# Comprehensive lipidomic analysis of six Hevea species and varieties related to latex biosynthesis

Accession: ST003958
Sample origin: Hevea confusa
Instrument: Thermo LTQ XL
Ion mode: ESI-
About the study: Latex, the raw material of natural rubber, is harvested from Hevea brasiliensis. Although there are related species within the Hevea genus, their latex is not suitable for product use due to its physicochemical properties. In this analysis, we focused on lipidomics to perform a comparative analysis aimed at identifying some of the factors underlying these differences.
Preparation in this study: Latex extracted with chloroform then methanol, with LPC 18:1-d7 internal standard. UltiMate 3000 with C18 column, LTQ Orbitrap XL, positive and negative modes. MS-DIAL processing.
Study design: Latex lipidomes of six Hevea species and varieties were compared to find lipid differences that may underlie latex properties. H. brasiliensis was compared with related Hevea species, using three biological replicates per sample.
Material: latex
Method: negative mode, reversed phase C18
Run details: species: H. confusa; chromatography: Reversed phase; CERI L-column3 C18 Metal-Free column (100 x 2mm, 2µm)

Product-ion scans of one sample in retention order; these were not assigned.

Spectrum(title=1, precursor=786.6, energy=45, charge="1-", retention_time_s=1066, mz=[109.5, 114.4, 127.9, 133.3, 142.8, 174.3, 189.8, 225.0, 309.1, 311.3, 322.1, 387.3, 436.2, 471.4, 524.1], RelativeIntensity=[80, 100, 100, 85, 85, 85, 83, 95, 90, 86, 78, 80, 85, 96, 90])

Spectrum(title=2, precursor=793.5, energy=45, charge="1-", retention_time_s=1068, mz=[100.6, 104.7, 105.0, 110.4, 122.8, 173.7, 185.1, 209.5, 273.8, 279.2, 285.6, 339.2, 396.9, 418.9, 466.3, 534.6, 642.3, 793.5], RelativeIntensity=[10, 9, 9, 10, 10, 10, 11, 10, 9, 16, 10, 10, 12, 10, 10, 9, 9, 100])

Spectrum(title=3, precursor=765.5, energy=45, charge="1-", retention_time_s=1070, mz=[102.9, 108.0, 112.8, 112.9, 113.3, 128.6, 146.4, 170.1, 182.2, 195.2, 215.6, 217.0, 220.2, 221.3, 235.5, 308.7, 734.5, 741.9], RelativeIntensity=[85, 89, 73, 73, 70, 97, 70, 79, 81, 73, 76, 82, 69, 68, 71, 100, 88, 73])

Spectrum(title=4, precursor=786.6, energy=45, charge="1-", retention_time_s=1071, mz=[100.8, 115.6, 119.9, 139.1, 139.6, 173.5, 178.6, 190.7, 207.1, 249.0, 321.3, 337.3, 406.8, 480.6, 512.8, 647.2, 673.7, 695.5], RelativeIntensity=[89, 83, 86, 96, 93, 90, 100, 87, 97, 86, 96, 87, 93, 98, 88, 87, 96, 85])

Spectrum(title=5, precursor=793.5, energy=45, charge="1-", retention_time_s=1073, mz=[109.8, 162.1, 165.0, 167.1, 202.5, 245.3, 267.7, 275.3, 281.3, 298.7, 351.1, 388.3, 409.5, 421.1, 475.7, 482.9, 578.9, 793.5], RelativeIntensity=[18, 18, 18, 17, 17, 15, 15, 16, 17, 20, 18, 15, 17, 16, 16, 17, 19, 100])

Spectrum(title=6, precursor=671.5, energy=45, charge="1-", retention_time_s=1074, mz=[101.7, 127.5, 142.0, 159.7, 255.2, 276.0, 277.5, 301.6, 324.8, 341.0, 364.1, 446.1, 570.1, 671.5], RelativeIntensity=[36, 40, 44, 39, 39, 39, 40, 40, 38, 40, 40, 39, 39, 100])

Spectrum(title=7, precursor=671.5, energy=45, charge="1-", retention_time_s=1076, mz=[108.3, 118.2, 132.2, 165.3, 184.8, 197.3, 197.3, 215.0, 244.7, 264.9, 383.8, 399.8, 434.5, 446.4, 479.3, 595.9, 662.4, 671.5], RelativeIntensity=[58, 52, 55, 51, 54, 60, 55, 60, 58, 65, 57, 60, 55, 56, 51, 55, 52, 100])

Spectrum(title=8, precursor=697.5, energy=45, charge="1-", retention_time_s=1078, mz=[111.8, 116.4, 160.7, 167.4, 168.7, 184.4, 217.8, 220.1, 279.2, 281.3, 312.4, 340.9, 367.3, 416.3, 504.4, 604.3, 695.4, 697.5], RelativeIntensity=[10, 10, 10, 10, 10, 10, 11, 11, 25, 15, 9, 11, 10, 10, 11, 12, 12, 100])

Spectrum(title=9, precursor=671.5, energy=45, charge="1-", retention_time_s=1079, mz=[105.9, 114.2, 122.7, 127.4, 154.9, 156.1, 191.8, 192.1, 208.6, 284.9, 289.1, 296.4, 299.3, 458.4, 467.7, 489.4, 497.7, 671.5], RelativeIntensity=[45, 47, 49, 46, 49, 46, 46, 46, 46, 49, 50, 53, 45, 48, 55, 45, 46, 100])

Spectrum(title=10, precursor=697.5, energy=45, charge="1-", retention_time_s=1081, mz=[100.3, 109.0, 132.9, 145.1, 170.5, 179.3, 192.1, 208.0, 215.2, 216.0, 253.6, 281.2, 466.9, 572.5, 603.7, 662.9, 673.0, 697.5], RelativeIntensity=[14, 12, 13, 10, 11, 11, 12, 11, 11, 12, 12, 14, 11, 12, 15, 12, 12, 100])

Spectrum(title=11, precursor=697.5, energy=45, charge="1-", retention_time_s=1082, mz=[102.1, 107.1, 153.0, 196.7, 215.1, 225.1, 237.0, 256.9, 278.9, 279.2, 281.3, 304.6, 360.8, 479.3, 585.2, 697.5], RelativeIntensity=[15, 11, 17, 13, 14, 15, 13, 14, 15, 20, 15, 13, 16, 15, 19, 100])

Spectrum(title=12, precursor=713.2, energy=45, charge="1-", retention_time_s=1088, mz=[108.3, 111.4, 125.1, 158.0, 172.7, 210.1, 217.2, 300.5, 335.7, 338.7, 358.2, 387.8, 415.4, 569.0, 570.5, 583.7, 655.1, 713.2], RelativeIntensity=[64, 76, 73, 72, 72, 77, 77, 78, 80, 64, 74, 89, 77, 67, 71, 76, 82, 100])

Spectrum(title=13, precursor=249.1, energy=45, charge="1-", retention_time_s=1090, mz=[138.6, 175.7, 187.9, 189.8, 206.5], RelativeIntensity=[89, 88, 100, 100, 95])

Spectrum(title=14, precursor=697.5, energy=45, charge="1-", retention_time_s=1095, mz=[101.0, 101.3, 107.5, 113.0, 139.6, 146.6, 148.1, 180.9, 187.5, 206.9, 221.4, 281.3, 303.0, 358.8, 409.1, 697.5], RelativeIntensity=[29, 36, 34, 32, 31, 32, 37, 36, 32, 35, 31, 45, 34, 37, 31, 100])

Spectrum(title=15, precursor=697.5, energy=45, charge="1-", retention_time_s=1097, mz=[107.8, 115.1, 129.0, 168.4, 209.9, 213.2, 281.2, 697.5], RelativeIntensity=[25, 24, 36, 33, 28, 24, 48, 100])

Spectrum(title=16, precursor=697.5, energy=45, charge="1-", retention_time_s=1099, mz=[110.8, 119.2, 125.3, 147.6, 151.6, 151.7, 204.4, 237.7, 275.6, 279.2, 281.2, 312.2, 337.2, 382.6, 390.8, 401.9, 677.3, 697.5], RelativeIntensity=[21, 22, 21, 21, 21, 24, 24, 26, 22, 42, 28, 22, 23, 23, 24, 22, 25, 100])

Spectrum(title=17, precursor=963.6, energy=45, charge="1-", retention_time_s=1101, mz=[100.2, 111.2, 149.9, 173.2, 209.2, 248.7, 248.9, 253.8, 261.9, 304.4, 371.1, 403.9, 411.4, 448.6, 462.6, 480.4, 637.6, 691.5], RelativeIntensity=[69, 70, 75, 74, 71, 81, 70, 73, 85, 73, 81, 74, 84, 100, 72, 68, 77, 96])

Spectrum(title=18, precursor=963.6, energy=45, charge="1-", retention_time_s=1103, mz=[101.8, 103.1, 107.9, 110.7, 113.7, 147.9, 149.3, 162.9, 193.7, 196.0, 214.3, 233.0, 261.4, 312.6, 516.7, 670.3, 880.3], RelativeIntensity=[85, 86, 86, 81, 77, 81, 82, 82, 95, 75, 75, 82, 100, 91, 83, 78, 83])

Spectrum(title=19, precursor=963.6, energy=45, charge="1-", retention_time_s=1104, mz=[116.1, 118.3, 130.4, 136.9, 160.7, 189.5, 198.7, 219.8, 231.3, 277.3, 285.6, 287.8, 354.9, 388.4, 435.9, 512.8, 523.4, 584.4], RelativeIntensity=[77, 81, 73, 86, 82, 100, 79, 78, 88, 94, 75, 79, 76, 83, 92, 74, 80, 77])

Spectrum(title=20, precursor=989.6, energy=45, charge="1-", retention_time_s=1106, mz=[104.5, 110.7, 147.8, 291.3, 353.5, 361.7, 405.3, 415.4, 629.0, 659.9, 702.7, 760.1], RelativeIntensity=[100, 86, 72, 90, 84, 87, 100, 90, 94, 90, 95, 96])

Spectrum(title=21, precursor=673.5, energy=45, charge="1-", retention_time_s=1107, mz=[107.5, 129.2, 155.5, 223.3, 232.1, 235.6, 236.0, 255.2, 286.7, 391.2, 673.5], RelativeIntensity=[35, 33, 36, 38, 37, 41, 35, 100, 36, 62, 100])

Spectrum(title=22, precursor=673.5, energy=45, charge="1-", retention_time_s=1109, mz=[109.3, 133.2, 134.0, 140.7, 158.1, 163.1, 167.3, 215.1, 224.9, 241.8, 255.2, 267.1, 292.6, 335.8, 343.8, 566.2, 634.5, 673.5], RelativeIntensity=[18, 18, 21, 21, 22, 21, 17, 21, 22, 20, 24, 20, 20, 21, 20, 24, 23, 100])

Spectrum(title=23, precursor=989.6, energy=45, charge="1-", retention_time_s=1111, mz=[104.8, 115.0, 124.4, 157.2, 173.6, 173.7, 193.9, 212.3, 239.9, 241.3, 275.1, 285.4, 331.2, 375.4, 413.8, 800.7, 831.4, 893.8], RelativeIntensity=[79, 70, 77, 87, 96, 83, 89, 95, 76, 81, 84, 79, 88, 82, 83, 84, 100, 91])

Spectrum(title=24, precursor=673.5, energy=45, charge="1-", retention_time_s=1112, mz=[109.1, 139.4, 143.8, 189.5, 192.1, 202.9, 231.3, 232.1, 255.2, 260.0, 281.2, 293.2, 307.3, 323.6, 359.0, 391.2, 525.5, 673.5], RelativeIntensity=[13, 13, 14, 16, 15, 15, 13, 13, 55, 14, 17, 14, 15, 20, 15, 33, 17, 100])

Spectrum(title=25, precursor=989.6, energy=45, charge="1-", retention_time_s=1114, mz=[101.9, 108.5, 113.7, 121.4, 131.2, 146.9, 184.1, 191.9, 201.8, 214.8, 220.7, 295.0, 545.7, 591.3, 621.4, 636.1, 741.6, 777.2], RelativeIntensity=[78, 78, 92, 75, 96, 73, 80, 78, 80, 94, 84, 74, 84, 100, 87, 85, 76, 81])

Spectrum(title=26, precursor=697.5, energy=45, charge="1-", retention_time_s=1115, mz=[101.7, 101.7, 108.4, 117.9, 175.2, 183.2, 243.2, 249.2, 573.9, 697.5], RelativeIntensity=[28, 28, 32, 39, 32, 31, 30, 35, 30, 100])

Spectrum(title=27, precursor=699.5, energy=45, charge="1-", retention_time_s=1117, mz=[122.4, 149.4, 153.0, 157.4, 169.1, 179.2, 235.9, 237.4, 272.0, 281.2, 311.5, 322.9, 417.2, 433.8, 592.5, 651.2, 697.5, 699.5], RelativeIntensity=[16, 18, 21, 15, 17, 20, 16, 17, 18, 94, 16, 17, 42, 17, 17, 18, 31, 100])

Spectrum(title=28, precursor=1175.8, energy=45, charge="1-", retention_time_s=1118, mz=[110.1, 130.3, 137.9, 167.4, 190.1, 221.1, 232.9, 268.4, 284.0, 294.6, 296.1, 430.1, 492.1, 709.8, 739.4, 957.6, 1129.4, 1175.8], RelativeIntensity=[15, 15, 16, 15, 18, 17, 16, 17, 16, 17, 18, 17, 22, 16, 29, 29, 22, 100])

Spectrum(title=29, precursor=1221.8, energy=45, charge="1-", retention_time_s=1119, mz=[107.9, 158.4, 189.8, 243.9, 244.1, 271.4, 298.3, 333.5, 343.6, 365.5, 466.2, 534.8, 612.0, 683.4, 715.3, 812.4, 948.5, 1129.3], RelativeIntensity=[54, 51, 56, 56, 51, 53, 63, 51, 53, 63, 52, 51, 61, 53, 58, 51, 54, 100])

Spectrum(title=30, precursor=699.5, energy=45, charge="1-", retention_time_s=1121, mz=[103.3, 135.5, 146.3, 153.0, 175.0, 203.5, 226.1, 281.2, 417.2, 475.2, 546.2, 609.6, 648.3, 697.5, 699.5], RelativeIntensity=[7, 7, 6, 16, 7, 10, 7, 54, 11, 9, 7, 8, 8, 14, 100])

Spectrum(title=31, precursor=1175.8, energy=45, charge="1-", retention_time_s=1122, mz=[128.0, 135.0, 160.1, 165.3, 177.9, 186.6, 202.8, 211.8, 271.8, 275.0, 282.2, 328.2, 377.6, 385.2, 853.4, 1026.0, 1129.4, 1175.8], RelativeIntensity=[8, 8, 8, 8, 8, 8, 9, 8, 8, 8, 9, 10, 8, 9, 8, 9, 12, 100])

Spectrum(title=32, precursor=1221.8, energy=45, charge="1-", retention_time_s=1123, mz=[125.3, 145.0, 200.8, 233.7, 262.9, 280.9, 281.6, 282.4, 285.0, 395.8, 429.8, 450.5, 614.0, 656.7, 663.1, 905.7, 1129.4, 1187.7], RelativeIntensity=[66, 70, 80, 75, 69, 76, 64, 67, 64, 66, 66, 80, 64, 64, 68, 64, 100, 69])

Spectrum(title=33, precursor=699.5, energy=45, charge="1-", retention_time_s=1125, mz=[129.1, 149.0, 153.0, 201.7, 220.5, 241.1, 244.6, 281.2, 328.7, 417.2, 418.2, 431.7, 435.3, 614.5, 619.6, 657.6, 697.5, 699.5], RelativeIntensity=[6, 6, 11, 6, 6, 6, 6, 58, 6, 30, 10, 6, 9, 6, 6, 6, 14, 100])

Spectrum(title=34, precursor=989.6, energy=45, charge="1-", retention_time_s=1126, mz=[132.1, 170.4, 175.5, 214.8, 311.6, 333.3, 469.3, 595.6, 595.7, 632.1, 723.8], RelativeIntensity=[87, 85, 96, 89, 86, 99, 95, 81, 83, 91, 100])

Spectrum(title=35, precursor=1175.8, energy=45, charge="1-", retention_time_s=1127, mz=[109.9, 112.0, 160.1, 163.2, 198.6, 239.3, 247.4, 254.6, 283.9, 380.1, 399.2, 412.7, 455.2, 563.2, 956.6, 957.6, 1129.3, 1175.8], RelativeIntensity=[24, 24, 23, 23, 25, 25, 23, 23, 24, 23, 26, 24, 27, 25, 28, 52, 42, 100])

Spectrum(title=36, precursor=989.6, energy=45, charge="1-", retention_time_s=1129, mz=[102.5, 107.2, 109.2, 116.9, 165.3, 175.2, 210.4, 252.1, 279.2, 364.5, 364.8, 439.6, 442.9, 470.1, 836.1, 847.8, 880.8, 984.3], RelativeIntensity=[79, 77, 82, 74, 100, 75, 78, 75, 82, 78, 76, 73, 75, 83, 76, 78, 78, 89])

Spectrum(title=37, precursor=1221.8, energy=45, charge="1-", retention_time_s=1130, mz=[104.4, 107.2, 130.9, 150.1, 154.2, 175.5, 205.3, 277.8, 418.4, 467.7, 489.1, 598.4, 612.6, 751.0, 775.1, 777.8, 1042.6, 1129.3], RelativeIntensity=[65, 60, 62, 63, 65, 78, 71, 69, 70, 59, 61, 71, 63, 61, 65, 62, 60, 100])

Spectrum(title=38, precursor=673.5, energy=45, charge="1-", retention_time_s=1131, mz=[118.7, 119.3, 123.9, 129.1, 153.0, 155.2, 165.3, 205.1, 239.5, 254.6, 255.2, 265.7, 291.6, 362.0, 391.2, 446.9, 673.5], RelativeIntensity=[39, 35, 42, 36, 46, 39, 44, 53, 38, 43, 53, 39, 44, 41, 49, 44, 100])

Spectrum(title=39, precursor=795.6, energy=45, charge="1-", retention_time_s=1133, mz=[104.0, 124.3, 131.0, 143.2, 160.8, 162.4, 189.9, 197.1, 214.1, 221.5, 335.0, 337.8, 394.3, 395.9, 428.0, 607.9, 621.7, 795.6], RelativeIntensity=[19, 20, 19, 20, 20, 24, 18, 22, 18, 18, 21, 20, 21, 28, 19, 23, 18, 100])

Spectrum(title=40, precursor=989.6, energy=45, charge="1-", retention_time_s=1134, mz=[101.3, 114.3, 116.5, 124.3, 147.0, 149.7, 305.8, 354.0, 493.5, 509.9, 515.8, 528.6, 529.6, 563.1, 862.9, 946.7], RelativeIntensity=[100, 76, 77, 83, 88, 87, 92, 74, 86, 89, 79, 82, 74, 88, 71, 94])

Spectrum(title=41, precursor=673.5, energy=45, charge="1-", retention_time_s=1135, mz=[111.5, 129.3, 130.1, 178.8, 179.0, 183.6, 185.0, 203.2, 208.5, 270.7, 317.8, 324.4, 391.2, 438.4, 507.2, 673.5], RelativeIntensity=[51, 53, 62, 60, 55, 62, 57, 60, 59, 56, 65, 59, 84, 76, 68, 100])

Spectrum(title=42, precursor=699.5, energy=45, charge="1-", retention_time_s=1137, mz=[113.7, 134.1, 135.0, 153.0, 156.2, 162.0, 241.6, 279.2, 281.2, 283.3, 322.5, 325.0, 346.3, 419.3, 421.9, 452.0, 473.5, 699.5], RelativeIntensity=[5, 6, 5, 11, 6, 5, 5, 14, 16, 26, 5, 5, 6, 6, 5, 6, 6, 100])

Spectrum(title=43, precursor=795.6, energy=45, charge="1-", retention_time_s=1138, mz=[106.5, 108.8, 114.3, 119.1, 119.5, 124.6, 171.7, 183.7, 246.4, 260.0, 373.2, 402.8, 425.3, 448.4, 575.5, 588.6, 594.2, 795.6], RelativeIntensity=[22, 25, 27, 27, 21, 28, 24, 25, 24, 27, 26, 27, 27, 27, 27, 26, 28, 100])

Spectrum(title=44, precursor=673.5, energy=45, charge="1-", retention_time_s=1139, mz=[101.5, 120.4, 124.6, 168.1, 176.8, 176.8, 225.1, 241.5, 281.6, 377.7, 554.2, 629.5, 673.5], RelativeIntensity=[66, 66, 65, 82, 76, 66, 67, 72, 88, 79, 74, 72, 100])

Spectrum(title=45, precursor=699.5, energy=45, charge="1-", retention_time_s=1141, mz=[114.0, 141.9, 153.0, 158.0, 207.2, 226.5, 252.3, 254.6, 266.9, 279.2, 281.2, 283.3, 295.0, 419.3, 437.3, 634.5, 697.5, 699.5], RelativeIntensity=[5, 5, 18, 6, 5, 5, 5, 6, 5, 13, 20, 40, 5, 18, 7, 5, 5, 100])

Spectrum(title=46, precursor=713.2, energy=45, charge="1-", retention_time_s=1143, mz=[123.8, 133.5, 142.0, 144.8, 176.3, 187.5, 189.0, 192.0, 348.6, 372.9, 376.8, 446.6, 646.4, 666.2, 669.2, 671.2, 684.9, 713.2], RelativeIntensity=[62, 67, 70, 60, 68, 65, 73, 67, 70, 71, 62, 64, 67, 74, 70, 68, 70, 100])

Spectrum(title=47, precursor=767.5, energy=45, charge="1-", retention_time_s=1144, mz=[101.1, 117.0, 122.5, 127.6, 147.0, 162.6, 198.0, 199.9, 203.5, 227.5, 228.6, 260.8, 368.5, 385.3, 454.9, 499.1, 676.0, 729.7], RelativeIntensity=[82, 93, 94, 80, 91, 83, 84, 81, 81, 83, 86, 84, 81, 85, 79, 95, 100, 92])

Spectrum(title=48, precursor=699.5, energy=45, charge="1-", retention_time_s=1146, mz=[106.9, 113.0, 134.3, 153.0, 171.3, 174.8, 191.7, 217.2, 256.2, 279.2, 283.3, 310.6, 338.3, 419.3, 437.3, 552.3, 697.5, 699.5], RelativeIntensity=[7, 7, 7, 9, 7, 7, 8, 7, 7, 9, 13, 7, 7, 11, 7, 7, 9, 100])

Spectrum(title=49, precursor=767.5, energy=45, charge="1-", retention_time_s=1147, mz=[105.3, 105.8, 121.4, 135.8, 139.7, 156.8, 159.4, 161.6, 191.6, 220.9, 226.3, 251.0, 262.0, 302.2, 362.5, 374.6, 629.4, 706.1], RelativeIntensity=[86, 86, 99, 88, 90, 87, 86, 100, 94, 88, 88, 92, 97, 93, 90, 87, 89, 82])

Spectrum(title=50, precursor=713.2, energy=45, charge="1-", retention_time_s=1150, mz=[103.0, 111.5, 113.5, 116.6, 127.8, 140.9, 151.5, 195.8, 211.6, 307.6, 345.9, 360.3, 387.6, 399.8, 554.7, 667.3, 703.1, 713.2], RelativeIntensity=[95, 71, 67, 79, 73, 74, 74, 69, 79, 67, 73, 75, 70, 67, 76, 70, 79, 100])

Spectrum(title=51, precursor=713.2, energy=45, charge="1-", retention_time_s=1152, mz=[129.5, 130.0, 140.8, 198.5, 211.4, 213.4, 231.6, 253.4, 266.8, 304.1, 333.2, 453.9, 485.1, 532.0, 544.6, 669.2, 696.5, 713.2], RelativeIntensity=[33, 32, 33, 31, 36, 37, 40, 41, 36, 35, 33, 33, 36, 34, 35, 46, 37, 100])

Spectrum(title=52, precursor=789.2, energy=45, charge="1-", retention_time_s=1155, mz=[109.5, 141.5, 150.1, 158.6, 163.5, 170.3, 178.6, 194.3, 205.2, 283.4, 292.5, 308.9, 338.6, 352.9, 473.7, 491.4, 655.0, 789.2], RelativeIntensity=[42, 43, 39, 41, 35, 39, 36, 43, 36, 42, 38, 38, 40, 41, 40, 40, 40, 100])

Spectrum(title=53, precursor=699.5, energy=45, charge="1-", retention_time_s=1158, mz=[119.3, 131.4, 153.0, 203.7, 204.9, 222.8, 235.5, 235.8, 279.2, 281.2, 283.3, 322.2, 334.9, 346.4, 414.0, 699.5], RelativeIntensity=[15, 13, 28, 15, 16, 15, 14, 14, 23, 33, 56, 18, 14, 14, 16, 100])

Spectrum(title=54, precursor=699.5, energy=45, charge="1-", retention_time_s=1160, mz=[108.1, 119.0, 151.5, 158.5, 207.6, 230.5, 279.2, 281.2, 283.3, 291.4, 326.8, 419.3, 490.2, 658.8, 671.0, 695.8, 697.5, 699.5], RelativeIntensity=[15, 16, 14, 18, 13, 18, 14, 27, 35, 18, 15, 18, 14, 15, 18, 20, 21, 100])

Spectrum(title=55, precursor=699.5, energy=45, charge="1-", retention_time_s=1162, mz=[112.8, 135.9, 139.0, 179.0, 183.9, 187.4, 215.0, 281.2, 282.0, 283.3, 290.8, 292.9, 322.0, 419.3, 449.8, 464.2, 697.5, 699.5], RelativeIntensity=[13, 15, 13, 12, 13, 13, 13, 20, 14, 17, 12, 13, 12, 16, 14, 13, 21, 100])

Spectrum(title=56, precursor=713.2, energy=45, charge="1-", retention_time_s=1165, mz=[106.8, 119.3, 121.7, 138.1, 144.4, 169.7, 191.3, 193.7, 237.6, 308.9, 319.0, 329.2, 351.3, 403.9, 547.0, 597.6, 669.2, 713.2], RelativeIntensity=[70, 63, 60, 53, 64, 67, 75, 54, 56, 58, 67, 61, 52, 61, 67, 51, 74, 100])

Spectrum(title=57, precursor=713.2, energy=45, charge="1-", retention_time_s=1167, mz=[114.5, 116.9, 128.8, 148.1, 171.2, 193.3, 196.3, 227.8, 305.9, 346.6, 351.5, 354.3, 368.7, 461.0, 486.9, 536.3, 669.2, 713.2], RelativeIntensity=[38, 36, 42, 44, 39, 35, 40, 45, 39, 38, 48, 46, 50, 44, 39, 42, 59, 100])

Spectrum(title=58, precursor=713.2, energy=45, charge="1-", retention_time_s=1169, mz=[108.5, 126.4, 138.6, 172.6, 182.9, 197.7, 208.7, 263.8, 271.2, 306.0, 354.0, 394.6, 549.7, 568.7, 583.5, 601.6, 679.2, 713.2], RelativeIntensity=[33, 33, 38, 42, 49, 39, 40, 38, 41, 35, 37, 43, 33, 36, 34, 36, 34, 100])

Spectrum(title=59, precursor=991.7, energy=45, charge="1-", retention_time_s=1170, mz=[108.0, 108.0, 117.1, 129.0, 138.8, 166.9, 254.2, 261.9, 297.7, 406.0, 473.9, 501.1, 552.8, 718.4, 727.8, 945.7], RelativeIntensity=[86, 77, 100, 87, 90, 87, 92, 92, 92, 89, 84, 88, 83, 82, 78, 99])

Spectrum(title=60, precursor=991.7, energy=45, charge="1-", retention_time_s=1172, mz=[100.1, 121.7, 129.2, 138.6, 139.2, 147.5, 201.8, 219.0, 227.8, 239.9, 328.7, 331.6, 446.1, 510.9, 565.9], RelativeIntensity=[75, 75, 83, 83, 85, 84, 87, 85, 91, 100, 82, 91, 87, 81, 76])

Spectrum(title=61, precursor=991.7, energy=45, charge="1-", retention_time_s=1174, mz=[137.9, 147.9, 176.1, 176.3, 186.8, 229.3, 236.9, 238.7, 306.4, 358.8, 449.4, 450.9, 570.9, 586.9, 787.0, 944.3], RelativeIntensity=[83, 83, 82, 75, 86, 81, 72, 77, 85, 85, 73, 71, 100, 73, 82, 86])

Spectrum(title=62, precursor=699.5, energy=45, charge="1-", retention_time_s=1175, mz=[107.2, 119.1, 135.6, 157.2, 174.1, 187.4, 239.4, 256.1, 283.3, 300.8, 305.4, 351.4, 386.4, 474.7, 559.2, 686.7, 689.5, 699.5], RelativeIntensity=[19, 21, 19, 22, 24, 22, 20, 25, 29, 19, 23, 19, 20, 23, 19, 20, 21, 100])

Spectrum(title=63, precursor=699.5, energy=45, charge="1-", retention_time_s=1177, mz=[154.9, 203.1, 261.7, 281.2, 283.3, 300.2, 699.5], RelativeIntensity=[28, 23, 38, 30, 30, 31, 100])

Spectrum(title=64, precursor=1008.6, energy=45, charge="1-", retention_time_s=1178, mz=[104.8, 110.8, 116.5, 142.9, 149.0, 163.6, 166.4, 196.1, 198.6, 202.3, 268.0, 281.7, 390.3, 448.0, 645.3, 722.6, 811.0, 983.7], RelativeIntensity=[85, 77, 90, 79, 77, 80, 81, 77, 82, 85, 78, 81, 78, 83, 100, 76, 91, 85])

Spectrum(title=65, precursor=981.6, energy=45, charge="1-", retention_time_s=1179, mz=[113.2, 113.3, 125.9, 165.3, 169.2, 209.6, 223.9, 227.9, 239.2, 248.5, 264.1, 280.7, 302.3, 308.3, 406.9, 416.9, 517.9, 807.3], RelativeIntensity=[90, 79, 94, 77, 77, 81, 81, 89, 82, 79, 84, 87, 100, 91, 84, 89, 78, 77])

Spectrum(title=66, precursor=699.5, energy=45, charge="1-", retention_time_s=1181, mz=[103.8, 111.2, 120.2, 131.2, 131.6, 134.8, 141.0, 195.8, 220.8, 281.2, 283.3, 311.5, 385.5, 392.0, 585.5, 669.8, 699.5], RelativeIntensity=[31, 29, 29, 32, 31, 31, 31, 27, 33, 60, 47, 28, 33, 29, 31, 27, 100])

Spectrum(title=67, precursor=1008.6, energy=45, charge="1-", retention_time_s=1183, mz=[103.1, 110.6, 124.7, 130.5, 135.4, 187.0, 189.7, 277.9, 307.3, 329.0, 430.4, 459.8, 485.5, 539.2, 625.7, 626.8], RelativeIntensity=[84, 83, 84, 84, 85, 96, 81, 80, 97, 78, 91, 89, 100, 84, 86, 80])

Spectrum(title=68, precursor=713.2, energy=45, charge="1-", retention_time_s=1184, mz=[127.5, 149.6, 162.1, 165.6, 185.7, 190.3, 236.7, 250.9, 288.5, 307.0, 354.9, 393.1, 456.2, 460.5, 465.6, 484.0, 623.2, 713.2], RelativeIntensity=[57, 51, 52, 56, 49, 48, 53, 52, 56, 58, 52, 56, 46, 45, 51, 53, 58, 100])

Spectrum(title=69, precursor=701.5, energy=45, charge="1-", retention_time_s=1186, mz=[114.6, 153.0, 252.2, 257.2, 281.2, 283.3, 325.0, 419.3, 437.3, 521.2, 599.5, 673.7, 699.5, 701.5], RelativeIntensity=[6, 21, 7, 7, 24, 65, 6, 33, 12, 6, 8, 7, 23, 100])

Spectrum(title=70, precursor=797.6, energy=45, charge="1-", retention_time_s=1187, mz=[101.8, 105.0, 164.2, 190.5, 192.4, 203.3, 255.4, 259.7, 291.8, 293.0, 313.3, 322.8, 417.8, 429.8, 480.4, 481.4, 530.4, 797.6], RelativeIntensity=[14, 15, 13, 12, 13, 14, 14, 13, 15, 12, 14, 13, 13, 15, 14, 13, 15, 100])

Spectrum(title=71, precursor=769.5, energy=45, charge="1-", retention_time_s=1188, mz=[116.0, 120.9, 122.4, 190.3, 215.8, 240.4, 257.7, 271.9, 310.6, 419.2, 468.0, 643.7, 769.5], RelativeIntensity=[48, 48, 48, 51, 43, 49, 49, 45, 45, 51, 49, 53, 100])

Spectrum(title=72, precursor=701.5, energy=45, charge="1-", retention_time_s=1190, mz=[130.0, 147.7, 153.0, 193.2, 197.3, 199.7, 279.2, 281.2, 283.3, 288.7, 417.2, 419.3, 437.3, 502.6, 556.0, 660.3, 699.5, 701.5], RelativeIntensity=[4, 5, 12, 5, 4, 5, 5, 23, 52, 5, 9, 37, 17, 5, 5, 5, 17, 100])

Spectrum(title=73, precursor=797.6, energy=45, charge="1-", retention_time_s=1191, mz=[102.2, 105.6, 111.3, 124.2, 125.5, 129.1, 157.2, 186.1, 203.5, 203.9, 228.1, 254.5, 285.4, 363.4, 480.9, 707.9, 726.5, 797.6], RelativeIntensity=[14, 15, 15, 17, 15, 15, 20, 17, 16, 15, 15, 15, 16, 15, 15, 15, 14, 100])

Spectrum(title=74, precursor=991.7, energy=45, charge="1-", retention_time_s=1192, mz=[103.4, 111.8, 112.2, 115.7, 117.9, 157.5, 171.0, 179.6, 198.5, 291.9, 314.6, 329.1, 333.7, 387.2, 758.7, 879.4, 880.7, 891.8], RelativeIntensity=[77, 80, 81, 98, 85, 96, 94, 85, 84, 79, 84, 86, 90, 84, 86, 86, 100, 98])
